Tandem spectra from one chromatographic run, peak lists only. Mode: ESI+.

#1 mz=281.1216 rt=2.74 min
[279.120, 1000]
[207.096, 811]
[123.040, 759]
[165.084, 638]
[265.142, 518]
[153.094, 466]
[164.079, 466]
[219.130, 466]
[244.095, 466]
[239.123, 448]
[203.100, 431]
[206.089, 431]
[262.106, 431]
[137.094, 397]
[175.058, 397]
[187.108, 397]
[223.130, 397]
[251.124, 397]

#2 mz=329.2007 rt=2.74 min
[149.058, 1000]
[209.119, 254]
[105.029, 226]
[155.107, 215]
[267.215, 209]
[225.103, 164]
[293.218, 164]
[151.073, 153]
[125.093, 147]
[175.010, 147]
[189.129, 147]
[213.080, 147]
[109.061, 141]
[112.086, 141]
[240.074, 141]
[295.175, 141]
[297.122, 141]
[176.121, 136]

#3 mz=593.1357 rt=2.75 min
[303.085, 1000]
[441.115, 562]
[291.082, 285]
[304.086, 244]
[151.038, 237]
[139.036, 210]
[337.100, 176]
[109.027, 173]
[289.067, 169]
[123.042, 149]
[281.143, 149]
[425.103, 136]
[147.041, 129]
[267.159, 129]
[351.208, 129]
[281.130, 125]
[283.149, 119]
[365.130, 102]

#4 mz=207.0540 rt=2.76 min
[175.037, 1000]
[147.042, 391]
[149.094, 357]
[119.047, 180]
[192.040, 171]
[176.041, 161]
[120.049, 84]
[123.079, 71]
[133.099, 70]
[189.126, 66]
[131.085, 65]
[148.044, 57]
[191.146, 57]
[147.073, 56]
[127.074, 55]
[147.112, 49]
[157.037, 45]
[161.134, 45]

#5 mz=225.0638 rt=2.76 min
[207.063, 1000]
[175.036, 482]
[147.042, 175]
[192.039, 127]
[119.047, 110]
[149.095, 105]
[208.066, 99]
[149.019, 68]
[207.137, 65]
[209.148, 58]
[133.098, 54]
[189.122, 52]
[209.067, 50]
[165.125, 48]
[167.102, 48]
[135.040, 47]
[176.041, 45]
[99.044, 44]

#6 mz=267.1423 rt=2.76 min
[265.137, 1000]
[265.102, 503]
[193.083, 175]
[141.088, 157]
[265.075, 133]
[111.042, 115]
[249.111, 110]
[105.065, 107]
[205.116, 107]
[133.061, 95]
[258.079, 86]
[137.094, 83]
[153.050, 83]
[164.066, 83]
[207.063, 83]
[250.159, 80]
[184.047, 77]
[223.047, 77]

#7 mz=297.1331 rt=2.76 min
[279.135, 1000]
[237.087, 609]
[211.073, 376]
[295.149, 358]
[261.126, 336]
[251.103, 314]
[223.070, 299]
[189.067, 273]
[177.087, 225]
[225.092, 214]
[238.091, 203]
[209.116, 170]
[210.099, 166]
[183.079, 159]
[223.111, 155]
[295.112, 155]
[177.064, 151]
[258.256, 144]

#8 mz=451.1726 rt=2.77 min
[347.145, 1000]
[421.184, 288]
[348.148, 252]
[175.072, 234]
[167.069, 221]
[329.135, 200]
[422.189, 177]
[147.042, 148]
[449.132, 148]
[233.075, 138]
[155.067, 132]
[180.075, 114]
[160.047, 107]
[353.113, 107]
[227.068, 104]
[433.204, 104]
[95.047, 99]
[303.130, 96]

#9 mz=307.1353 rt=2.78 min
[289.136, 1000]
[181.045, 853]
[265.137, 524]
[239.111, 475]
[122.056, 442]
[133.067, 426]
[115.050, 410]
[127.111, 410]
[154.030, 410]
[174.027, 410]
[216.882, 410]
[251.015, 410]
[265.072, 410]
[277.064, 410]
[145.101, 393]
[193.991, 393]
[252.055, 393]
[153.019, 377]

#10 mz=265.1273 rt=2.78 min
[99.041, 1000]
[213.122, 1000]
[249.109, 933]
[127.075, 911]
[151.038, 845]
[189.126, 823]
[124.081, 622]
[191.105, 622]
[179.105, 600]
[189.052, 600]
[205.087, 578]
[215.026, 556]
[238.070, 556]
[239.080, 556]
[110.975, 533]
[196.090, 533]
[105.029, 511]
[147.044, 511]

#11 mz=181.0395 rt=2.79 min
[153.053, 1000]
[171.061, 551]
[108.020, 450]
[138.030, 332]
[95.011, 326]
[154.057, 219]
[123.006, 203]
[125.058, 193]
[126.062, 171]
[105.066, 155]
[109.030, 155]
[124.012, 150]
[95.048, 144]
[127.076, 144]
[106.075, 139]
[110.035, 139]
[97.966, 134]
[130.076, 134]

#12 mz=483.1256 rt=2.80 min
[181.048, 1000]
[343.099, 175]
[231.063, 130]
[199.058, 124]
[182.050, 121]
[153.051, 102]
[325.087, 87]
[232.066, 79]
[207.062, 78]
[138.029, 73]
[326.094, 62]
[183.055, 51]
[344.096, 47]
[171.062, 41]
[283.078, 40]
[140.043, 36]
[313.086, 35]
[301.163, 33]

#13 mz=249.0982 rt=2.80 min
[204.078, 1000]
[115.052, 778]
[187.074, 722]
[128.058, 700]
[129.069, 689]
[116.058, 634]
[189.090, 589]
[161.056, 533]
[144.055, 511]
[159.078, 478]
[161.092, 478]
[205.081, 478]
[231.101, 478]
[141.066, 467]
[117.066, 456]
[199.070, 456]
[131.049, 444]
[142.073, 422]

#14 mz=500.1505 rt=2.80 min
[181.048, 1000]
[343.097, 439]
[182.051, 247]
[199.055, 203]
[153.052, 181]
[325.087, 106]
[283.155, 76]
[344.095, 76]
[125.058, 70]
[338.077, 47]
[414.086, 47]
[183.048, 46]
[223.133, 46]
[269.133, 42]
[411.089, 42]
[95.013, 41]
[195.060, 41]
[285.084, 41]

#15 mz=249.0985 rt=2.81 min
[187.073, 1000]
[116.060, 788]
[204.076, 780]
[231.099, 576]
[128.062, 530]
[159.078, 515]
[129.069, 477]
[212.134, 455]
[131.082, 440]
[141.068, 379]
[115.054, 334]
[191.102, 326]
[174.067, 318]
[189.090, 318]
[170.071, 311]
[203.065, 311]
[123.078, 303]
[144.053, 296]

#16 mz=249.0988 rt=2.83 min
[159.080, 1000]
[231.100, 976]
[161.093, 677]
[187.073, 661]
[189.091, 606]
[128.060, 590]
[160.046, 535]
[199.069, 488]
[129.067, 457]
[115.053, 441]
[141.068, 433]
[221.113, 433]
[247.090, 394]
[234.083, 370]
[145.066, 346]
[162.060, 346]
[229.133, 339]
[189.060, 331]

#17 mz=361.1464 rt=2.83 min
[163.073, 1000]
[105.031, 793]
[317.137, 420]
[189.089, 293]
[181.084, 287]
[309.202, 153]
[285.109, 146]
[315.119, 143]
[343.152, 140]
[138.026, 137]
[164.075, 131]
[161.059, 127]
[207.097, 127]
[299.083, 127]
[181.059, 124]
[215.098, 121]
[318.140, 121]
[157.064, 115]

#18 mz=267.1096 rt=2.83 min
[249.111, 1000]
[265.140, 252]
[219.100, 125]
[141.068, 117]
[250.111, 115]
[115.052, 100]
[265.100, 97]
[189.054, 92]
[221.114, 92]
[128.061, 85]
[157.058, 80]
[231.135, 80]
[235.091, 75]
[172.043, 60]
[121.061, 58]
[174.074, 57]
[204.074, 57]
[161.058, 53]

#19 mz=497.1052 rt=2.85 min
[181.048, 1000]
[343.099, 195]
[325.087, 180]
[199.058, 98]
[182.050, 76]
[153.053, 70]
[344.102, 49]
[140.046, 43]
[167.070, 42]
[138.029, 34]
[279.135, 32]
[267.157, 32]

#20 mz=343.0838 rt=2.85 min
[163.074, 1000]
[105.032, 781]
[181.047, 616]
[325.090, 330]
[164.078, 240]
[341.192, 201]
[182.052, 196]
[155.073, 103]
[123.003, 95]
[103.053, 85]
[267.152, 85]
[102.090, 82]
[117.065, 70]
[131.048, 70]
[138.036, 70]
[341.148, 70]
[151.088, 67]
[168.117, 67]

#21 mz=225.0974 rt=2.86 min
[209.151, 1000]
[109.099, 531]
[151.110, 476]
[127.109, 376]
[173.128, 334]
[149.133, 297]
[207.135, 228]
[169.118, 214]
[127.075, 197]
[105.070, 166]
[191.144, 162]
[123.078, 152]
[139.111, 152]
[121.097, 148]
[168.145, 141]
[91.051, 138]
[137.096, 135]
[167.138, 131]

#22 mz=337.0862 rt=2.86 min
[335.181, 1000]
[335.144, 714]
[289.107, 518]
[205.131, 464]
[95.085, 447]
[325.071, 429]
[220.985, 411]
[255.171, 411]
[278.055, 411]
[295.125, 411]
[314.114, 411]
[141.086, 393]
[183.108, 393]
[189.109, 393]
[265.953, 393]
[323.052, 393]
[107.083, 375]
[125.095, 375]

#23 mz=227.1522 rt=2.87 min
[209.152, 1000]
[151.110, 935]
[109.099, 842]
[127.110, 575]
[191.141, 416]
[123.078, 274]
[173.131, 235]
[169.118, 214]
[210.155, 150]
[133.098, 147]
[131.080, 145]
[149.130, 137]
[107.085, 124]
[167.142, 122]
[99.044, 114]
[127.074, 101]
[137.096, 93]
[153.090, 93]

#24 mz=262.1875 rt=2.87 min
[182.104, 1000]
[227.161, 534]
[209.153, 316]
[127.110, 224]
[228.167, 123]
[235.062, 103]
[123.080, 83]
[149.132, 83]
[167.141, 80]
[191.145, 80]
[129.023, 76]
[131.034, 65]
[163.029, 65]
[173.128, 63]
[225.115, 63]
[143.104, 60]
[154.072, 57]
[210.153, 54]

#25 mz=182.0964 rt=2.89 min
[163.131, 1000]
[107.068, 98]
[154.072, 83]
[164.135, 76]
[131.035, 33]

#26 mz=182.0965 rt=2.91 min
[163.131, 1000]
[164.135, 127]
[107.069, 85]
[154.073, 50]
[108.072, 33]

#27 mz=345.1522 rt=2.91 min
[185.113, 1000]
[137.058, 204]
[163.074, 190]
[105.032, 93]
[186.118, 82]
[133.062, 68]
[122.035, 52]
[138.061, 49]
[191.033, 44]
[181.047, 38]

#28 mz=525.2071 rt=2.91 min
[137.058, 1000]
[327.157, 657]
[365.133, 614]
[295.131, 316]
[345.165, 301]
[181.047, 205]
[328.162, 202]
[267.152, 184]
[343.102, 175]
[163.072, 166]
[203.100, 166]
[281.135, 160]
[366.144, 145]
[189.088, 133]
[296.133, 130]
[133.063, 108]
[523.290, 108]
[264.142, 102]

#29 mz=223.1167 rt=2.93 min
[214.119, 1000]
[219.091, 506]
[163.132, 450]
[164.132, 263]
[221.111, 263]
[165.127, 250]
[167.098, 250]
[129.019, 238]
[159.027, 225]
[207.136, 200]
[160.075, 181]
[209.054, 181]
[159.971, 169]
[215.090, 169]
[216.118, 169]
[92.060, 162]
[121.070, 162]
[190.103, 162]

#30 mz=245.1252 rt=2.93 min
[125.094, 1000]
[171.099, 983]
[227.124, 754]
[189.110, 700]
[97.100, 222]
[126.095, 213]
[228.127, 211]
[172.102, 195]
[153.090, 170]
[107.081, 168]
[135.077, 151]
[187.007, 122]
[190.116, 111]
[162.093, 108]
[98.101, 73]
[99.109, 73]
[118.046, 73]
[223.126, 70]

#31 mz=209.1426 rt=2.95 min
[137.094, 1000]
[133.099, 367]
[135.078, 298]
[151.111, 269]
[121.096, 199]
[123.077, 191]
[105.068, 162]
[109.099, 159]
[149.131, 159]
[107.047, 150]
[179.071, 147]
[107.083, 145]
[149.056, 124]
[149.097, 124]
[163.145, 118]
[145.098, 107]
[109.064, 92]
[133.027, 90]

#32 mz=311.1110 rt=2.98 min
[237.088, 1000]
[211.073, 591]
[309.166, 565]
[291.098, 228]
[218.069, 205]
[293.115, 199]
[295.130, 173]
[263.100, 158]
[295.188, 156]
[209.118, 153]
[149.060, 138]
[275.111, 138]
[177.059, 135]
[194.074, 135]
[275.199, 135]
[153.087, 133]
[127.075, 130]
[125.100, 124]

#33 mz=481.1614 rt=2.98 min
[137.058, 1000]
[285.108, 242]
[297.110, 242]
[421.163, 218]
[433.161, 216]
[315.120, 162]
[265.084, 149]
[286.108, 139]
[267.159, 125]
[138.064, 121]
[422.164, 107]
[194.069, 101]
[309.108, 91]
[122.037, 85]
[205.065, 85]
[479.220, 85]
[124.039, 83]
[179.070, 83]

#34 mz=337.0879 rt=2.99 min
[185.109, 1000]
[209.076, 959]
[335.177, 875]
[335.141, 709]
[280.058, 646]
[279.134, 604]
[265.163, 584]
[134.074, 562]
[173.055, 562]
[197.007, 521]
[296.133, 521]
[109.061, 500]
[119.087, 500]
[235.128, 500]
[258.094, 500]
[270.136, 500]
[321.197, 500]
[177.101, 479]

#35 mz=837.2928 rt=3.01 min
[265.104, 1000]
[401.157, 840]
[217.084, 375]
[205.085, 344]
[235.095, 326]
[330.106, 318]
[247.096, 277]
[173.058, 273]
[402.160, 254]
[190.060, 229]
[167.068, 225]
[383.145, 189]
[315.083, 162]
[271.094, 160]
[145.061, 125]
[248.079, 113]
[266.109, 105]
[369.127, 104]

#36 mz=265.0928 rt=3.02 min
[205.083, 1000]
[209.114, 804]
[173.058, 721]
[263.125, 500]
[190.061, 460]
[217.081, 387]
[115.053, 293]
[249.144, 245]
[203.070, 212]
[206.083, 159]
[145.061, 151]
[235.093, 134]
[174.061, 132]
[131.049, 129]
[175.072, 118]
[189.087, 113]
[119.080, 105]
[227.056, 105]

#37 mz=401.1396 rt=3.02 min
[211.092, 1000]
[330.103, 472]
[167.070, 444]
[383.156, 262]
[259.056, 210]
[105.031, 194]
[367.209, 182]
[237.111, 175]
[231.097, 171]
[221.052, 167]
[384.152, 167]
[233.054, 163]
[233.105, 163]
[217.085, 151]
[293.079, 147]
[371.146, 147]
[147.047, 127]
[351.117, 119]

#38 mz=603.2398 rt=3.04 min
[415.161, 1000]
[227.056, 452]
[245.067, 309]
[209.046, 255]
[416.163, 215]
[263.078, 137]
[246.070, 106]
[433.175, 104]
[417.165, 81]
[365.131, 55]
[228.059, 44]
[264.081, 44]
[265.134, 42]
[210.053, 41]
[171.031, 38]
[153.020, 35]
[414.265, 32]
[189.038, 31]

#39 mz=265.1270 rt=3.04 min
[209.115, 1000]
[249.145, 436]
[263.122, 329]
[207.100, 304]
[263.077, 231]
[214.080, 222]
[210.120, 205]
[191.101, 192]
[207.135, 154]
[250.149, 154]
[197.114, 150]
[217.085, 150]
[245.067, 150]
[147.040, 145]
[129.067, 132]
[149.093, 132]
[157.063, 128]
[139.034, 120]

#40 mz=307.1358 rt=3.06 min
[305.135, 1000]
[223.133, 454]
[201.106, 395]
[290.145, 370]
[289.139, 311]
[152.075, 260]
[111.015, 244]
[163.148, 227]
[197.091, 227]
[200.100, 227]
[173.096, 218]
[250.152, 210]
[125.093, 202]
[129.055, 202]
[145.041, 202]
[223.041, 202]
[252.163, 202]
[109.063, 193]

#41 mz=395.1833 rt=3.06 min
[393.186, 1000]
[393.224, 488]
[185.112, 378]
[217.127, 366]
[265.037, 354]
[324.655, 354]
[220.058, 329]
[145.062, 317]
[183.059, 317]
[303.157, 317]
[224.090, 305]
[233.068, 305]
[247.062, 305]
[375.125, 305]
[223.169, 293]
[268.163, 293]
[300.118, 293]
[375.175, 293]

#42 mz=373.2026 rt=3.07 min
[211.167, 1000]
[193.156, 297]
[135.114, 272]
[212.170, 198]
[109.101, 113]
[175.148, 113]
[219.065, 107]
[121.099, 100]
[209.151, 83]
[123.115, 66]
[119.083, 64]
[133.098, 57]
[191.146, 54]
[207.135, 54]
[149.055, 53]
[110.101, 50]
[215.094, 48]
[137.067, 45]

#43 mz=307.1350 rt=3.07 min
[305.135, 1000]
[224.117, 541]
[289.144, 508]
[251.156, 459]
[199.107, 443]
[158.995, 426]
[187.078, 426]
[271.173, 426]
[273.163, 426]
[191.036, 410]
[121.098, 393]
[123.082, 393]
[155.103, 393]
[181.044, 393]
[181.125, 393]
[251.084, 393]
[258.088, 393]
[271.140, 393]

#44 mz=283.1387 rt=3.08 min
[183.101, 1000]
[107.046, 959]
[187.115, 542]
[137.099, 469]
[99.044, 459]
[133.062, 459]
[125.060, 448]
[165.087, 448]
[207.098, 438]
[281.137, 375]
[265.144, 344]
[141.122, 302]
[112.086, 292]
[147.077, 292]
[111.081, 271]
[143.105, 271]
[233.068, 271]
[137.134, 260]

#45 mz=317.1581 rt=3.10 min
[149.058, 1000]
[107.047, 839]
[105.033, 353]
[150.062, 218]
[220.104, 201]
[133.062, 130]
[121.061, 113]
[187.111, 110]
[161.094, 107]
[281.144, 102]
[106.037, 93]
[283.149, 93]
[302.126, 85]
[166.061, 79]
[173.008, 76]
[212.106, 73]
[223.099, 73]
[233.108, 73]

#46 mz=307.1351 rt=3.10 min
[263.102, 1000]
[305.127, 620]
[113.056, 540]
[161.092, 540]
[177.078, 540]
[286.052, 540]
[194.082, 520]
[197.060, 500]
[213.100, 500]
[165.086, 480]
[223.172, 480]
[301.132, 480]
[115.073, 460]
[147.083, 460]
[173.125, 460]
[265.148, 460]
[288.127, 460]
[103.070, 440]

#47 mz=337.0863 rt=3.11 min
[335.180, 1000]
[119.081, 134]
[335.150, 134]
[197.110, 120]
[277.144, 110]
[251.125, 102]
[99.041, 92]
[247.161, 92]
[301.179, 81]
[315.076, 81]
[267.044, 79]
[299.058, 76]
[307.099, 76]
[138.059, 73]
[167.112, 73]
[202.056, 71]
[291.166, 71]
[137.060, 68]

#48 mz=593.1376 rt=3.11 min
[441.114, 1000]
[303.082, 634]
[151.038, 446]
[123.042, 306]
[139.034, 280]
[307.149, 254]
[291.082, 252]
[442.118, 235]
[289.068, 220]
[453.110, 144]
[309.168, 114]
[443.120, 114]
[337.102, 95]
[267.154, 93]
[301.071, 91]
[304.088, 86]
[193.048, 84]
[163.034, 80]

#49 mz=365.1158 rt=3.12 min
[363.175, 1000]
[167.067, 851]
[243.095, 766]
[280.068, 702]
[193.088, 659]
[347.224, 638]
[247.149, 617]
[205.103, 596]
[175.038, 574]
[231.127, 532]
[241.141, 532]
[283.087, 532]
[349.238, 532]
[123.081, 510]
[335.214, 510]
[349.202, 510]
[350.197, 510]
[105.029, 489]

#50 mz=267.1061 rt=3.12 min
[209.115, 1000]
[265.139, 857]
[210.120, 380]
[249.147, 324]
[231.138, 275]
[125.058, 174]
[191.105, 164]
[141.088, 150]
[173.094, 146]
[207.133, 146]
[249.109, 139]
[123.078, 136]
[228.147, 136]
[167.105, 122]
[250.146, 119]
[203.144, 108]
[138.101, 91]
[149.060, 91]

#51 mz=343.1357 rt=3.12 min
[163.073, 1000]
[105.031, 380]
[181.048, 222]
[267.156, 110]
[199.055, 73]
[341.148, 73]
[341.189, 69]
[164.077, 67]
[307.150, 61]
[135.050, 60]
[109.067, 58]
[140.046, 52]
[327.175, 52]
[239.123, 50]
[182.127, 47]
[241.104, 47]
[251.021, 47]
[292.205, 47]

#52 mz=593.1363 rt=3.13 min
[441.116, 1000]
[303.083, 471]
[442.117, 377]
[139.038, 245]
[151.036, 228]
[289.067, 195]
[291.082, 193]
[307.149, 179]
[365.133, 129]
[283.147, 115]
[123.043, 101]
[337.104, 99]
[181.050, 90]
[366.138, 89]
[308.155, 87]
[302.074, 82]
[443.118, 82]
[251.123, 66]

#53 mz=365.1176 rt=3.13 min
[248.140, 1000]
[167.068, 871]
[308.665, 484]
[275.119, 452]
[153.091, 436]
[150.059, 387]
[207.115, 387]
[231.166, 387]
[257.142, 387]
[277.148, 387]
[291.155, 387]
[294.097, 387]
[308.120, 387]
[310.088, 387]
[311.136, 387]
[345.136, 387]
[159.025, 371]
[163.074, 371]

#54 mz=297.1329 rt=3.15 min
[133.063, 1000]
[107.048, 442]
[279.136, 161]
[105.067, 151]
[134.067, 151]
[192.107, 144]
[123.078, 127]
[195.137, 119]
[257.245, 117]
[165.088, 112]
[177.087, 109]
[99.042, 94]
[103.053, 94]
[219.135, 92]
[115.055, 89]
[223.069, 89]
[295.153, 89]
[135.078, 87]

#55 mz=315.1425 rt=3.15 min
[107.047, 1000]
[133.063, 500]
[149.058, 416]
[105.068, 185]
[191.104, 135]
[108.051, 130]
[177.088, 98]
[105.032, 85]
[134.064, 59]
[121.065, 45]
[173.093, 45]
[150.060, 43]
[297.146, 35]
[141.088, 34]
[151.076, 34]
[221.151, 32]
[106.072, 31]

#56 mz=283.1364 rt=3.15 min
[253.084, 1000]
[137.096, 577]
[281.170, 564]
[201.021, 451]
[219.024, 451]
[191.069, 408]
[185.101, 394]
[190.073, 394]
[192.087, 394]
[211.094, 380]
[171.149, 366]
[203.134, 366]
[127.004, 352]
[248.169, 352]
[109.065, 338]
[125.055, 338]
[140.112, 338]
[142.080, 338]

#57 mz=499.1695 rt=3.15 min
[337.100, 1000]
[181.048, 854]
[135.077, 367]
[496.687, 321]
[93.037, 275]
[192.104, 257]
[313.145, 257]
[429.273, 257]
[141.025, 248]
[389.112, 248]
[121.101, 239]
[497.253, 239]
[125.095, 230]
[283.150, 230]
[107.051, 220]
[178.090, 220]
[334.123, 220]
[390.686, 220]

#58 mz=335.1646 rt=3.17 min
[149.057, 1000]
[105.032, 434]
[333.128, 434]
[163.074, 414]
[155.066, 404]
[333.165, 374]
[317.165, 313]
[111.118, 303]
[202.081, 293]
[230.079, 283]
[279.157, 273]
[326.136, 273]
[106.037, 263]
[210.096, 263]
[314.173, 263]
[331.121, 263]
[223.142, 253]
[263.079, 253]

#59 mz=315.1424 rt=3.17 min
[149.058, 1000]
[105.031, 535]
[295.130, 445]
[237.088, 443]
[107.048, 403]
[133.063, 308]
[296.131, 300]
[313.157, 227]
[177.091, 182]
[150.062, 171]
[165.067, 165]
[191.082, 162]
[199.076, 154]
[238.091, 146]
[189.066, 132]
[178.068, 112]
[278.121, 109]
[211.077, 106]

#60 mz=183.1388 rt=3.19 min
[156.136, 1000]
[181.048, 812]
[153.050, 172]
[171.064, 143]
[157.142, 136]
[99.077, 111]
[166.092, 91]
[154.058, 86]
[163.117, 68]
[108.019, 57]
[110.035, 54]
[156.184, 54]
[172.011, 54]
[120.016, 52]
[159.974, 52]
[170.066, 52]
[143.991, 50]
[160.077, 50]

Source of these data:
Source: Homo sapiens
Instrument: maXis
Preparation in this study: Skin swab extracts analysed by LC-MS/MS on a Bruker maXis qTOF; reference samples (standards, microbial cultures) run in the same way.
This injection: material: skin swab
Data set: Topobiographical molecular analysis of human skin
